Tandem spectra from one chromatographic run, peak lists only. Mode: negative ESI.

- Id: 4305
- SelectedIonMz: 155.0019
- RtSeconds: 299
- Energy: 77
55.804, 90 | 60.053, 100 | 74.211, 77 |
97.602, 85 | 135.127, 84 | 148.392, 84

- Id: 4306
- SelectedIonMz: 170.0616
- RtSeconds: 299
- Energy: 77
72.009, 40 | 97.076, 8 | 109.075, 11 |
153.066, 100

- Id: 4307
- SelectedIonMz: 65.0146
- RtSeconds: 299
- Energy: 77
65.015, 100

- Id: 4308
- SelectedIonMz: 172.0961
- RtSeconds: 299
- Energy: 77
63.954, 57 | 74.014, 71 | 155.070, 99 |
172.096, 100

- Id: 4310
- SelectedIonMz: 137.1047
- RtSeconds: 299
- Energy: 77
46.002, 1 | 90.096, 1 | 137.105, 100

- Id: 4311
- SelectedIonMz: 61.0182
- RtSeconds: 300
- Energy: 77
61.018, 100

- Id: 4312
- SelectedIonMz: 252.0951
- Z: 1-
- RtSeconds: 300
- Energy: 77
72.009, 9 | 153.065, 39 | 170.092, 100

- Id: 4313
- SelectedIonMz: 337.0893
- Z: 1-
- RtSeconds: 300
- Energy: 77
61.989, 100 | 156.984, 23 | 288.916, 23 |
320.954, 26

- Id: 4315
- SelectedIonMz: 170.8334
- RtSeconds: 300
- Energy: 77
72.009, 13 | 73.007, 5 | 73.013, 31 |
87.962, 6 | 109.076, 8 | 153.066, 11 |
154.069, 100 | 170.833, 19

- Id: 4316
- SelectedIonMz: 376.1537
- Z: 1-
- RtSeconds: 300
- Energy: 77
61.071, 80 | 62.884, 100 | 152.807, 74 |
287.039, 91

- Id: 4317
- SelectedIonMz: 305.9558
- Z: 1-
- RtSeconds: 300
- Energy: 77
72.009, 100 | 72.025, 28 | 153.066, 60 |
170.092, 84 | 269.977, 69

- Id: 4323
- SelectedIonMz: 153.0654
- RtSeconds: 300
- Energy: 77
46.070, 18 | 109.076, 79 | 115.315, 18 |
153.066, 100

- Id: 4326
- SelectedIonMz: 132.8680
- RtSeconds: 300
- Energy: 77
42.193, 2 | 49.111, 2 | 50.789, 2 |
51.411, 2 | 56.691, 2 | 59.928, 2 |
124.648, 2 | 132.868, 100

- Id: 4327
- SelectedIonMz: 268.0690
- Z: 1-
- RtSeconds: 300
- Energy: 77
50.935, 16 | 84.874, 16 | 109.076, 20 |
153.066, 54 | 170.092, 100

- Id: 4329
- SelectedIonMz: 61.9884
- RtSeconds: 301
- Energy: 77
45.994, 7 | 61.988, 100

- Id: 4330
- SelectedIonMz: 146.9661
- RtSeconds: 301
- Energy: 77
45.993, 4 | 61.988, 100 | 71.050, 2

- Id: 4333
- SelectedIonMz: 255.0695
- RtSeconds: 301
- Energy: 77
61.988, 100 | 126.966, 3 | 183.141, 4 |
235.809, 3

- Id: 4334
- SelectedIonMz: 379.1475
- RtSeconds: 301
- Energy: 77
67.884, 7 | 72.009, 19 | 100.849, 9 |
118.090, 8 | 153.066, 43 | 170.092, 100

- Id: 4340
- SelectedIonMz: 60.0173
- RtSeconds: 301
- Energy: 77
60.017, 100

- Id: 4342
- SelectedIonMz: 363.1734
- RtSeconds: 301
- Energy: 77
64.024, 4 | 72.009, 15 | 153.066, 36 |
170.092, 100

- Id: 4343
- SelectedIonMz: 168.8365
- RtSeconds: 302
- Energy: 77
43.027, 7 | 72.009, 45 | 108.072, 15 |
112.025, 8 | 141.030, 8 | 152.062, 100 |
168.836, 29

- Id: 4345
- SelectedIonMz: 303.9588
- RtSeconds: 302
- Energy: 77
72.009, 100 | 153.066, 49 | 170.092, 79 |
267.981, 80

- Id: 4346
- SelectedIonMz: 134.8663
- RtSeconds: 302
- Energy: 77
73.878, 2 | 96.947, 2 | 134.866, 100

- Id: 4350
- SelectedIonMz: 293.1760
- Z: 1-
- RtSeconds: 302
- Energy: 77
71.014, 4 | 166.802, 3 | 192.116, 9 |
220.147, 53 | 221.155, 100 | 226.275, 3 |
236.105, 67 | 293.177, 4

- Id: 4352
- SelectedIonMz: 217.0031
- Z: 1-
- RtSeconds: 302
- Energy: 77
59.014, 100 | 135.852, 4 | 174.993, 30 |
217.004, 11

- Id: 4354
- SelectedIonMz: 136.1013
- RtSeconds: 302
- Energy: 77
41.201, 6 | 58.607, 8 | 67.764, 7 |
114.283, 7 | 136.101, 100

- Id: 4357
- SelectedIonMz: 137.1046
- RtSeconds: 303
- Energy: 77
46.002, 1 | 90.096, 1 | 137.105, 100

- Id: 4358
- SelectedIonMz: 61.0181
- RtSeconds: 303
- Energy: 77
61.018, 100

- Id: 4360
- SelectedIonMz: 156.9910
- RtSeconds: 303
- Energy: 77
59.014, 100 | 65.883, 9

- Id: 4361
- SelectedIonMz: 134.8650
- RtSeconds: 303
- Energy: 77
41.764, 2 | 56.572, 2 | 56.880, 2 |
67.688, 2 | 125.166, 2 | 134.866, 100

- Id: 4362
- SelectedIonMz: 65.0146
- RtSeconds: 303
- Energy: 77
58.164, 4 | 65.015, 100

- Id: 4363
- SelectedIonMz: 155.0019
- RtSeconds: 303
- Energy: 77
79.854, 86 | 91.830, 88 | 144.148, 100

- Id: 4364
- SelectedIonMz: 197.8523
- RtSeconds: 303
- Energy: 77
49.529, 7 | 61.988, 100 | 174.065, 7 |
180.265, 7

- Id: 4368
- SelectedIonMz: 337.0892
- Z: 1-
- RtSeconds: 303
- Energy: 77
56.277, 31 | 61.989, 100 | 279.818, 38

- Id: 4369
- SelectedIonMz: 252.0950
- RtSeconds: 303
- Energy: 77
72.009, 19 | 138.870, 6 | 153.065, 56 |
166.035, 6 | 170.092, 100

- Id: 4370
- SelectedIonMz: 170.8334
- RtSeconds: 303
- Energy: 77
60.950, 12 | 72.010, 19 | 73.013, 28 |
154.069, 100 | 170.833, 67

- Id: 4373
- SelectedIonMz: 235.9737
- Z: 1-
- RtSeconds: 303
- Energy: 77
59.014, 100 | 61.893, 11 | 150.891, 13 |
159.076, 10 | 177.092, 13 | 192.116, 20

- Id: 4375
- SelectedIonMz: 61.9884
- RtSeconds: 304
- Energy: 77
45.994, 6 | 61.988, 100

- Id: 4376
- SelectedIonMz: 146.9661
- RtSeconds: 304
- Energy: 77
45.994, 4 | 61.988, 100

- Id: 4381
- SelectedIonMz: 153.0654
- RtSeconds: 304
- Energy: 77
41.999, 33 | 109.076, 100 | 143.908, 31 |
153.065, 58

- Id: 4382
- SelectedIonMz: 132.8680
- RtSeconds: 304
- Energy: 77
54.435, 2 | 58.374, 2 | 99.615, 2 |
102.143, 2 | 113.561, 2 | 132.868, 100

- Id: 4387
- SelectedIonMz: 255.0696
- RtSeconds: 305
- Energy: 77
61.988, 100 | 71.890, 5 | 85.984, 6

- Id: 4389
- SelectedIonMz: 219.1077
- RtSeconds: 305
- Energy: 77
53.052, 4 | 59.014, 6 | 119.983, 5 |
137.105, 100

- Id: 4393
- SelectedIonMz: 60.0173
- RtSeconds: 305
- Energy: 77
60.017, 100

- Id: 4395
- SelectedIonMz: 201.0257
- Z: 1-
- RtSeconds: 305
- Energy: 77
59.014, 100 | 157.036, 8 | 201.027, 7

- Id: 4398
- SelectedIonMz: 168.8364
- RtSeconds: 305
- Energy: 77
51.939, 14 | 72.009, 45 | 152.062, 100 |
164.881, 15 | 168.837, 66

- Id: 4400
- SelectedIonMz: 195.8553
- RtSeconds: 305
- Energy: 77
61.019, 7 | 61.988, 100 | 90.048, 8 |
94.065, 7

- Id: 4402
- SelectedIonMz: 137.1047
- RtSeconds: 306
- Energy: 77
46.002, 1 | 90.096, 1 | 137.105, 100

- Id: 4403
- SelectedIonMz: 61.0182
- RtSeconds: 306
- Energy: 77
61.018, 100

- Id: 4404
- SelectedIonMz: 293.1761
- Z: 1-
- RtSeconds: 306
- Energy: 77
57.946, 3 | 71.014, 4 | 192.115, 4 |
220.147, 48 | 221.155, 100 | 236.106, 59

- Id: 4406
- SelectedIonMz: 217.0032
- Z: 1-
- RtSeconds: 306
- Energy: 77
59.014, 100 | 64.157, 4 | 65.435, 4 |
67.676, 3 | 70.603, 4 | 79.249, 4 |
79.255, 5 | 143.446, 4 | 174.993, 27 |
217.003, 9

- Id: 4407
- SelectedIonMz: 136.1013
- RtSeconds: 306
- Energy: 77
45.607, 4 | 55.234, 3 | 56.670, 4 |
61.184, 4 | 124.352, 4 | 136.101, 100

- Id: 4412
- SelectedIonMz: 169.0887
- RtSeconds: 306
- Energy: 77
48.003, 16 | 72.009, 53 | 152.062, 100 |
153.066, 17 | 169.089, 64

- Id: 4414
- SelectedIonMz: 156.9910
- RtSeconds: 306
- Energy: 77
59.014, 100 | 88.565, 8

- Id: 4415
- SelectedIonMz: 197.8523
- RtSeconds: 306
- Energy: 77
49.836, 4 | 60.512, 4 | 61.988, 100 |
171.718, 5

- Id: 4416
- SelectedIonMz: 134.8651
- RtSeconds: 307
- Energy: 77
40.869, 3 | 46.516, 3 | 49.266, 2 |
52.880, 2 | 60.526, 3 | 60.530, 2 |
70.070, 2 | 132.799, 2 | 134.865, 100

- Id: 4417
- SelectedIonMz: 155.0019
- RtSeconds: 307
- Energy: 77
40.668, 89 | 41.926, 81 | 44.839, 81 |
48.279, 100 | 53.076, 84

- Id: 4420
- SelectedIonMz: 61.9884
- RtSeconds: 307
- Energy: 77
45.994, 7 | 61.988, 100

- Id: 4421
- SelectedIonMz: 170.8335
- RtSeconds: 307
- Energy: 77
63.094, 11 | 73.013, 13 | 84.924, 10 |
154.069, 48 | 170.833, 100

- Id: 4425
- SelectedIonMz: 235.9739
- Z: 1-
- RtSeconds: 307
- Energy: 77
59.014, 100 | 72.071, 11 | 84.928, 10 |
192.117, 14

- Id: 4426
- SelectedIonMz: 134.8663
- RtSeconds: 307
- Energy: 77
40.761, 2 | 41.537, 2 | 43.730, 2 |
52.105, 2 | 74.259, 2 | 75.284, 2 |
134.866, 100

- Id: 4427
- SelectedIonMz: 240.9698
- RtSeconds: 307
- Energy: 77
50.046, 11 | 59.014, 100 | 102.500, 11 |
118.781, 10 | 158.653, 12

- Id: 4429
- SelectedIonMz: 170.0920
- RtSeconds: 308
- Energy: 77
72.009, 42 | 97.076, 7 | 109.076, 6 |
153.066, 100 | 170.092, 73

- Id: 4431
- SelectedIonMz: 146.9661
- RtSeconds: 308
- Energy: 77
45.993, 3 | 61.988, 100

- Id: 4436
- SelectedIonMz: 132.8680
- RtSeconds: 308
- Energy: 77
40.392, 2 | 58.699, 2 | 61.992, 3 |
88.833, 3 | 132.868, 100

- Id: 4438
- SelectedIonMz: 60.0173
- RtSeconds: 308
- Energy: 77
60.017, 100

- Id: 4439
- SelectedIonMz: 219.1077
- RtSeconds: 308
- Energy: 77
59.014, 5 | 63.913, 3 | 137.105, 100 |
159.811, 3 | 215.784, 3

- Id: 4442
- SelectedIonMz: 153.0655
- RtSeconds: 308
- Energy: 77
43.017, 55 | 46.941, 59 | 109.076, 100 |
153.066, 62

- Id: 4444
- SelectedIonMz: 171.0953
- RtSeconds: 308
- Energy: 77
62.991, 21 | 65.909, 25 | 73.013, 37 |
91.047, 24 | 137.183, 23 | 142.175, 23 |
154.069, 100 | 171.096, 70

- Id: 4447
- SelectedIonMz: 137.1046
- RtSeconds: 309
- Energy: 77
46.002, 1 | 90.096, 1 | 137.105, 100

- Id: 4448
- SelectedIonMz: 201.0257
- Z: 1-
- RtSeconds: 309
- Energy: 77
59.014, 100 | 61.989, 2 | 157.036, 9 |
201.026, 7

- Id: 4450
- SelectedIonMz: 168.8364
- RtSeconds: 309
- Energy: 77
72.009, 12 | 78.894, 10 | 152.063, 37 |
168.837, 100

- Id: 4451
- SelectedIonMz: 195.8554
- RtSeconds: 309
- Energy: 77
44.223, 4 | 44.428, 5 | 61.988, 100 |
66.573, 5 | 69.505, 5 | 127.156, 6

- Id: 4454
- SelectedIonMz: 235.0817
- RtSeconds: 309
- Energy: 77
52.817, 9 | 53.926, 10 | 59.014, 48 |
100.210, 9 | 105.463, 10 | 136.650, 9 |
137.105, 100 | 190.444, 9

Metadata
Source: Escherichia coli
Instrument: Thermo Orbitrap Exploris 240
This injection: material: bacterial cell pellet; dose: 4x MIC; strain: clinical isolate; time: 2 h
Dataset: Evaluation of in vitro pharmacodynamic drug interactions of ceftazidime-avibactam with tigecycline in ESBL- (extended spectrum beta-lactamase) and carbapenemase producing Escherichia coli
